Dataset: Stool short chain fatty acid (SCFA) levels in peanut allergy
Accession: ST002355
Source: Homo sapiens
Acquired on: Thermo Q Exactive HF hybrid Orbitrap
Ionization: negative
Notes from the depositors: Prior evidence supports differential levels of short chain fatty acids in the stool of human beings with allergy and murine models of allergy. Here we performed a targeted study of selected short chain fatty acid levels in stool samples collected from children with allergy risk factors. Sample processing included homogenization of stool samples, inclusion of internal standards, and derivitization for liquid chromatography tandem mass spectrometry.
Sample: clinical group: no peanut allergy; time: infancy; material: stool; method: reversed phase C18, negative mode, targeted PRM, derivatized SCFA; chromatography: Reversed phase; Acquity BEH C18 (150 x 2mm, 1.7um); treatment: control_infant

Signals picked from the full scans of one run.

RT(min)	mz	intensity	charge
9.77	219.8454	7.3e3	-
9.77	230.9886	7.0e3	-
9.77	200.9193	6.3e3	-
9.78	262.9951	8.8e3	-
9.78	219.0086	7.0e3	-
9.78	242.8751	7.0e3	-
9.78	215.0136	5.8e3	-
9.78	481.3182	9.0e3	-
9.78	367.0405	8.6e3	-
9.78	164.9283	8.4e3	-
9.78	453.2869	7.8e3	-
9.78	274.9929	7.4e3	-
9.78	272.8993	7.4e3	-
9.78	228.9637	7.1e3	-
9.78	187.0384	6.8e3	-
9.78	207.0049	6.0e3	-
9.78	174.9259	5.6e3	-
9.79	174.9975	1.3e4	-
9.79	375.2397	1.0e4	-
9.79	345.0187	8.1e3	-
9.79	299.0529	7.0e3	-
9.79	364.8785	6.0e3	-
9.79	174.9139	5.7e3	-
9.80	174.9805	7.5e3	-
9.80	258.9814	7.1e3	-
9.80	173.0814	7.0e3	-
9.80	291.2006	6.6e3	-
9.80	227.9669	5.7e3	-
9.80	171.0658	5.7e3	-
9.80	236.9793	8.3e3	-
9.80	248.0802	7.5e3	-
9.80	154.9275	6.6e3	-
9.80	429.0013	6.0e3	-
9.80	230.9001	6.0e3	-
9.80	195.0052	5.3e3	-
9.80	235.0002	9.0e3	-
9.80	230.9885	8.8e3	-
9.80	383.0519	7.3e3	-
9.80	213.1041	6.3e3	-
9.81	166.0140	8.0e3	-
9.81	439.0037	6.9e3	-
9.81	153.8679	6.0e3	-
9.81	217.0094	5.9e3	-
9.81	350.8591	5.6e3	-
9.82	287.0168	1.5e4	-
9.82	311.0139	7.5e3	-
9.82	164.8949	7.3e3	-
9.82	436.8781	5.5e3	-
9.83	262.9955	1.1e4	-
9.83	224.9958	9.1e3	-
9.83	377.0250	7.9e3	-
9.83	162.8385	7.4e3	-
9.83	286.9928	6.4e3	-
9.84	185.0027	1.1e4	-
9.84	352.9885	6.9e3	-
9.84	187.9414	6.5e3	-
9.84	249.9641	7.1e3	-
9.84	230.9090	7.1e3	-
9.84	257.0255	6.7e3	-
9.84	219.0085	6.0e3	-
9.85	333.9388	7.7e3	-
9.85	250.1452	7.2e3	-
9.85	180.8120	6.1e3	-
9.85	271.0864	2.1e4	-
9.85	388.0246	8.0e3	-
9.85	329.0435	6.9e3	-
9.85	345.0185	6.3e3	-
9.85	338.0766	2.1e4	-
9.85	316.0944	1.1e4	-
9.85	197.0605	9.0e3	-
9.85	161.9130	7.2e3	-
9.85	236.9956	5.9e3	-
9.85	415.0584	5.4e3	-
9.86	368.9774	2.1e4	-
9.86	213.1040	7.7e3	-
9.86	289.0082	7.3e3	-
9.86	236.7591	6.3e3	-
9.86	249.0158	1.1e4	-
9.86	248.0803	7.8e3	-
9.86	377.0449	7.1e3	-
9.86	449.2766	6.8e3	-
9.86	291.2005	6.2e3	-
9.86	362.9417	6.0e3	-
9.86	404.9816	5.5e3	-
9.87	170.9869	1.2e4	-
9.87	287.9060	7.7e3	-
9.87	356.8312	7.6e3	-
9.87	200.9193	6.9e3	-
9.87	326.0167	5.6e3	-
9.87	333.0387	1.1e4	-
9.87	419.3119	7.4e3	-
9.87	405.0010	7.4e3	-
9.87	406.0208	5.9e3	-
9.88	162.8384	7.4e3	-
9.88	154.9955	6.6e3	-
9.88	254.9901	9.6e3	-
9.88	166.0504	8.7e3	-
9.88	299.1493	8.1e3	-
9.88	247.9847	7.8e3	-
9.88	443.8662	7.4e3	-
9.89	224.9792	1.1e4	-
9.89	431.2295	7.8e3	-
9.89	243.9471	7.4e3	-
9.89	245.0048	7.1e3	-
9.89	216.9929	1.1e4	-
9.90	236.9793	7.1e3	-
9.90	343.9067	6.5e3	-
9.90	259.9342	7.9e3	-
9.90	242.9897	6.6e3	-
9.90	171.0657	6.1e3	-
9.91	317.8308	7.7e3	-
9.91	466.9980	6.5e3	-
9.91	302.9916	6.3e3	-
9.91	155.9307	6.1e3	-
9.91	159.9812	9.6e3	-
9.91	367.0403	6.7e3	-
9.91	477.0387	6.7e3	-
9.92	168.0296	7.4e3	-
9.92	318.8754	7.4e3	-
9.92	295.0019	6.6e3	-
9.92	154.9275	5.9e3	-
9.92	443.0168	8.8e3	-
9.92	174.9143	7.8e3	-
9.92	161.8934	7.4e3	-
9.92	375.2396	7.3e3	-
9.92	323.9099	6.4e3	-
9.92	248.0802	9.7e3	-
9.92	207.8777	6.1e3	-
9.93	227.9668	6.8e3	-
9.93	234.1583	6.7e3	-
9.93	269.0023	6.1e3	-
9.93	226.9180	5.2e3	-
9.93	273.0009	1.1e4	-
9.93	392.0053	8.4e3	-
9.93	367.0242	8.2e3	-
9.93	298.8878	6.1e3	-
9.94	443.8662	7.3e3	-
9.94	175.9681	6.9e3	-
9.94	377.0249	6.6e3	-
9.94	304.9179	6.5e3	-
9.94	336.1764	1.2e4	-
9.94	212.9975	9.0e3	-
9.94	251.0928	8.8e3	-
9.94	174.9258	6.9e3	-
9.95	235.8616	1.7e4	-
9.95	327.0279	6.5e3	-
9.95	299.1494	6.4e3	-
9.95	219.8454	7.7e3	-
9.95	375.8786	6.6e3	-
9.95	275.9065	6.3e3	-
9.96	199.0015	6.8e3	-
9.96	346.9981	6.6e3	-
9.96	439.0040	6.4e3	-
9.96	303.2182	1.5e4	-
9.96	164.8949	7.3e3	-
9.96	417.0379	6.9e3	-
9.96	259.8563	6.5e3	-
9.97	361.0139	9.0e3	-
9.97	164.9283	8.6e3	-
9.97	394.9764	8.4e3	-
9.97	466.9980	7.3e3	-
9.97	353.0933	6.9e3	-
9.97	291.2006	5.7e3	-
9.97	154.9180	5.6e3	-
9.98	266.1517	1.5e4	-
9.98	154.9955	7.0e3	-
9.98	299.0527	6.0e3	-
9.98	342.8219	2.2e4	-
9.98	322.8874	8.3e3	-
9.98	352.9887	7.0e3	-
9.98	257.0256	7.0e3	-
9.98	342.9838	6.6e3	-
9.98	443.8662	6.1e3	-
9.98	216.9372	9.2e3	-
9.98	304.9152	9.0e3	-
9.98	388.9863	7.6e3	-
9.98	356.9798	6.7e3	-
9.99	338.8263	2.4e4	-
9.99	362.9415	8.1e3	-
9.99	192.9891	1.1e4	-
9.99	170.9868	9.1e3	-
9.99	367.0404	7.8e3	-
9.99	272.8993	7.2e3	-
9.99	230.9884	6.9e3	-
9.99	219.8454	6.4e3	-
10.00	230.9090	7.8e3	-
10.00	212.9976	7.6e3	-
10.00	154.9275	6.1e3	-
10.00	409.0511	5.8e3	-
10.00	280.9832	2.4e4	-
10.00	306.9990	1.4e4	-
10.00	166.9262	8.9e3	-
10.00	256.9394	8.2e3	-
10.00	425.0264	8.1e3	-
10.00	242.8749	7.3e3	-
10.00	189.9546	7.2e3	-
10.00	314.0789	7.1e3	-
10.00	349.0297	6.9e3	-
10.00	344.9959	6.6e3	-
10.00	200.9193	5.8e3	-
